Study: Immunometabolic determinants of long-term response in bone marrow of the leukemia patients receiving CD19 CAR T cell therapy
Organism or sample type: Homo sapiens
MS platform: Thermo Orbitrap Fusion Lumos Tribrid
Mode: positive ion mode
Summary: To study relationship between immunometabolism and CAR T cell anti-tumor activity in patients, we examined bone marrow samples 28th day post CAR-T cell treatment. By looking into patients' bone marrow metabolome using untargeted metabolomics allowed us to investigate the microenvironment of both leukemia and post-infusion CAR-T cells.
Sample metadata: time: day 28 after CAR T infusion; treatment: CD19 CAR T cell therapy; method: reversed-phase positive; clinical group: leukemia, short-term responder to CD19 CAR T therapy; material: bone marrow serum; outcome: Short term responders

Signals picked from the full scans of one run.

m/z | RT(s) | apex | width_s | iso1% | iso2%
512.2852 | 603 | 2.2e6 | 3 | - | -
395.2063 | 603 | 2.0e6 | 3 | - | -
489.2094 | 603 | 1.5e6 | 3 | - | -
980.7084 | 603 | 1.4e6 | 5 | 49 | -
131.5335 | 603 | 1.1e6 | 15 | - | -
478.3293 | 603 | 8.3e5 | 11 | 45 | -
312.6337 | 603 | 3.0e6 | 4 | - | -
625.2580 | 603 | 1.1e6 | 3 | 52 | -
590.3217 | 603 | 1.0e6 | 4 | 26 | -
585.9187 | 603 | 1.0e6 | 8 | 67 | -
607.0952 | 603 | 1.0e6 | 6 | - | -
490.8586 | 603 | 9.1e5 | 7 | - | -
692.4724 | 603 | 8.9e5 | 6 | - | -
594.4320 | 604 | 5.6e6 | 8 | 68 | -
689.4918 | 604 | 3.9e6 | 8 | 82 | -
399.2508 | 604 | 3.4e6 | 2 | 15 | -
790.5882 | 604 | 3.3e6 | 7 | 43 | 15
785.0533 | 604 | 1.2e6 | 8 | - | -
491.3598 | 604 | 1.0e6 | 6 | - | -
742.5376 | 604 | 8.2e5 | 24 | - | -
670.8032 | 604 | 7.2e5 | 6 | - | -
680.9785 | 604 | 7.0e5 | 4 | - | -
151.0965 | 604 | 3.3e6 | 3 | - | -
396.3321 | 604 | 2.5e6 | 3 | - | -
207.0175 | 604 | 1.9e6 | 77 | - | -
195.1022 | 604 | 1.9e6 | 2 | - | -
194.6033 | 604 | 1.8e6 | 2 | - | -
247.2268 | 604 | 1.5e6 | 3 | - | -
573.4219 | 604 | 1.0e6 | 7 | - | -
379.3055 | 604 | 1.0e6 | 3 | - | -
133.0859 | 604 | 9.5e5 | 2 | - | -
329.2090 | 604 | 8.7e5 | 2 | - | -
564.4070 | 604 | 8.4e5 | 4 | - | -
596.9102 | 604 | 7.3e5 | 8 | - | -
178.2894 | 605 | 1.8e6 | 4 | - | -
195.1226 | 605 | 1.5e6 | 6 | - | -
395.2772 | 605 | 1.0e6 | 3 | - | -
355.2843 | 606 | 2.5e6 | 3 | - | -
117.9595 | 606 | 1.9e6 | 41 | - | -
178.2860 | 606 | 1.6e6 | 2 | - | -
477.8601 | 606 | 1.5e6 | 6 | 49 | -
292.8878 | 606 | 1.3e6 | 22 | - | -
784.5482 | 606 | 9.7e5 | 4 | - | -
101.0098 | 606 | 7.8e5 | 12 | - | -
500.3747 | 606 | 7.4e5 | 7 | - | -
156.9906 | 606 | 2.8e6 | 83 | - | -
100.0137 | 606 | 2.2e6 | 30 | - | -
380.1680 | 606 | 1.9e6 | 4 | 29 | -
350.1576 | 606 | 1.6e6 | 3 | - | -
936.6820 | 606 | 1.5e6 | 7 | 65 | -
362.1573 | 606 | 1.3e6 | 3 | - | -
563.9055 | 606 | 1.3e6 | 5 | - | -
592.4194 | 606 | 1.2e6 | 5 | 62 | -
577.7441 | 606 | 1.1e6 | 4 | 96 | -
253.1047 | 606 | 1.0e6 | 3 | - | -
574.8963 | 606 | 8.5e5 | 8 | 60 | -
572.4185 | 607 | 5.3e6 | 7 | 61 | -
762.5389 | 607 | 2.4e6 | 7 | 80 | -
269.2478 | 607 | 9.8e5 | 3 | - | -
656.1276 | 607 | 7.6e5 | 4 | - | -
667.4791 | 607 | 5.0e6 | 7 | 71 | -
477.3584 | 607 | 2.5e6 | 7 | - | -
746.5625 | 607 | 2.5e6 | 7 | 45 | -
542.3219 | 607 | 2.0e6 | 5 | - | -
468.8453 | 607 | 1.0e6 | 7 | - | -
600.4680 | 607 | 9.7e5 | 5 | - | -
670.4637 | 607 | 9.6e5 | 8 | - | -
777.2331 | 607 | 9.1e5 | 9 | - | -
548.7988 | 607 | 7.9e5 | 3 | - | -
658.9659 | 607 | 7.7e5 | 7 | - | -
332.2069 | 607 | 7.5e5 | 31 | - | -
624.2612 | 607 | 7.2e5 | 9 | - | -
368.4250 | 608 | 2.5e6 | 2 | - | -
289.6322 | 608 | 1.5e6 | 4 | - | -
623.2641 | 608 | 7.8e5 | 5 | - | -
622.2648 | 608 | 7.7e5 | 4 | - | -
123.0804 | 608 | 2.9e6 | 13 | - | -
149.0233 | 608 | 2.2e6 | 4 | - | -
141.9935 | 608 | 2.0e6 | 22 | - | -
528.3084 | 608 | 1.4e6 | 3 | - | -
279.1589 | 608 | 1.3e6 | 4 | - | -
560.7994 | 608 | 1.1e6 | 3 | - | -
101.0105 | 608 | 9.2e5 | 13 | - | -
646.4689 | 608 | 9.1e5 | 9 | 86 | -
550.4056 | 609 | 4.4e6 | 7 | 50 | -
352.0952 | 609 | 9.8e5 | 6 | - | -
541.8925 | 609 | 8.7e5 | 8 | 81 | -
352.5944 | 609 | 7.9e5 | 6 | - | -
645.4657 | 609 | 3.5e6 | 8 | 88 | -
601.2583 | 609 | 3.4e6 | 4 | 46 | -
566.3214 | 609 | 3.3e6 | 3 | 32 | -
740.5259 | 609 | 2.4e6 | 8 | 99 | -
892.6557 | 609 | 2.0e6 | 6 | 46 | -
572.7994 | 609 | 2.0e6 | 3 | 71 | -
178.2900 | 609 | 1.9e6 | 2 | - | -
572.2999 | 609 | 1.6e6 | 3 | - | -
1087.6694 | 609 | 9.8e5 | 2 | - | -
641.4515 | 609 | 7.6e5 | 11 | 66 | -
719.0145 | 610 | 2.1e6 | 7 | - | -
600.2596 | 610 | 1.7e6 | 4 | - | -
754.5378 | 610 | 1.4e6 | 48 | - | -
455.3453 | 610 | 7.8e5 | 7 | 59 | -
174.9568 | 611 | 8.3e5 | 55 | - | -
291.8899 | 611 | 7.8e5 | 14 | - | -
704.4895 | 611 | 7.4e5 | 8 | - | -
548.3933 | 611 | 6.8e5 | 6 | 109 | -
350.3265 | 612 | 5.2e6 | 4 | 27 | -
623.4526 | 612 | 4.0e6 | 6 | 64 | -
718.5128 | 612 | 2.8e6 | 7 | 39 | -
366.3212 | 612 | 1.7e6 | 6 | 23 | -
261.2425 | 612 | 1.1e6 | 6 | - | -
293.8855 | 612 | 9.6e5 | 22 | - | -
675.4736 | 612 | 9.3e5 | 3 | - | -
394.3526 | 612 | 8.7e5 | 5 | - | -
144.9568 | 612 | 5.9e6 | 33 | - | -
327.2507 | 612 | 5.0e6 | 5 | - | -
349.2949 | 612 | 2.3e6 | 5 | 25 | -
276.6223 | 612 | 1.6e6 | 3 | 36 | -
276.1234 | 612 | 1.5e6 | 3 | - | -
334.9120 | 612 | 1.5e6 | 22 | - | -
313.2740 | 612 | 1.5e6 | 3 | - | -
511.2109 | 612 | 1.1e6 | 3 | - | -
702.5349 | 612 | 9.4e5 | 4 | 35 | -
611.7667 | 612 | 8.8e5 | 3 | - | -
436.2822 | 612 | 8.6e5 | 2 | - | -
778.2317 | 612 | 7.5e5 | 18 | - | -
813.5731 | 612 | 7.2e5 | 6 | 112 | -
626.4385 | 612 | 7.1e5 | 6 | - | -
614.9395 | 612 | 6.7e5 | 6 | 80 | -
528.3922 | 613 | 3.5e6 | 6 | 54 | -
355.2843 | 613 | 3.2e6 | 2 | - | -
141.9936 | 613 | 2.3e6 | 14 | - | -
395.2769 | 613 | 1.9e6 | 2 | - | -
217.1047 | 613 | 1.2e6 | 4 | - | -
519.8791 | 613 | 9.0e5 | 6 | - | -
333.9141 | 613 | 8.4e5 | 15 | - | -
404.2645 | 613 | 7.7e5 | 9 | - | -
480.3084 | 613 | 3.4e6 | 3 | - | -
339.2892 | 613 | 1.3e6 | 3 | - | -
101.0113 | 613 | 1.0e6 | 16 | - | -
696.5002 | 614 | 2.6e6 | 7 | 87 | -
601.9416 | 614 | 1.9e6 | 7 | - | -
849.6332 | 614 | 8.5e5 | 6 | - | -
279.2318 | 614 | 7.4e5 | 10 | - | -
791.5598 | 614 | 1.3e6 | 4 | 98 | -
209.0129 | 614 | 7.7e5 | 23 | - | -
848.6304 | 616 | 2.1e6 | 7 | - | -
112.5196 | 616 | 1.7e6 | 10 | - | -
704.5776 | 616 | 1.5e6 | 73 | - | -
110.0200 | 616 | 8.6e5 | 55 | - | -
601.4399 | 616 | 3.8e6 | 7 | 26 | -
101.5087 | 616 | 3.0e6 | 16 | - | -
506.3796 | 616 | 2.4e6 | 5 | 55 | -
769.5483 | 616 | 1.8e6 | 7 | 64 | -
108.5175 | 616 | 1.4e6 | 51 | - | -
726.1874 | 616 | 1.4e6 | 9 | - | -
813.6843 | 616 | 1.3e6 | 8 | - | -
994.7238 | 616 | 1.1e6 | 5 | - | -
120.0255 | 616 | 1.0e6 | 6 | - | -
114.0165 | 616 | 1.0e6 | 9 | - | -
102.5085 | 616 | 9.7e5 | 13 | - | -
679.4141 | 616 | 8.5e5 | 5 | - | -
118.9673 | 616 | 7.1e5 | 6 | - | -
577.7590 | 617 | 5.1e6 | 5 | 25 | -
355.2845 | 617 | 4.8e6 | 2 | - | -
674.4871 | 617 | 3.5e6 | 7 | 63 | -
340.5943 | 617 | 3.1e6 | 9 | 24 | -
395.2772 | 617 | 2.0e6 | 2 | - | -
503.3338 | 617 | 1.5e6 | 6 | - | -
379.7429 | 617 | 1.4e6 | 9 | - | -
338.1655 | 617 | 1.3e6 | 5 | - | -
309.1471 | 617 | 8.7e5 | 6 | - | -
116.9719 | 617 | 8.5e5 | 105 | - | -
279.6470 | 617 | 7.8e5 | 7 | - | -
327.2507 | 617 | 4.9e6 | 3 | - | -
756.5533 | 617 | 4.4e6 | 32 | 54 | -
1061.6540 | 617 | 3.5e6 | 4 | 53 | -
287.6336 | 617 | 3.4e6 | 5 | 18 | -
340.0952 | 617 | 3.3e6 | 7 | - | -
1067.6328 | 617 | 3.1e6 | 2 | - | -
758.5676 | 617 | 2.5e6 | 29 | 57 | -
240.0997 | 617 | 1.8e6 | 6 | - | -
1096.5913 | 617 | 1.8e6 | 3 | - | -
804.6050 | 617 | 1.6e6 | 4 | - | -
280.1272 | 617 | 1.4e6 | 5 | - | -
730.5385 | 617 | 1.4e6 | 22 | - | -
337.2739 | 617 | 1.2e6 | 6 | - | -
1199.7480 | 617 | 1.1e6 | 4 | - | -
497.8662 | 617 | 1.1e6 | 3 | - | -
371.2771 | 617 | 1.0e6 | 9 | - | -
115.5192 | 617 | 9.0e5 | 4 | - | -
582.7508 | 617 | 8.9e5 | 3 | - | -
951.5826 | 617 | 8.0e5 | 3 | - | -
592.9268 | 617 | 7.7e5 | 7 | - | -
132.5312 | 617 | 7.3e5 | 39 | - | -
639.4099 | 617 | 6.8e5 | 8 | - | -
579.4270 | 618 | 4.0e6 | 5 | 57 | -
703.5735 | 618 | 3.4e6 | 59 | - | -
786.6003 | 618 | 3.2e6 | 75 | 54 | 30
675.5434 | 618 | 2.8e6 | 51 | 41 | -
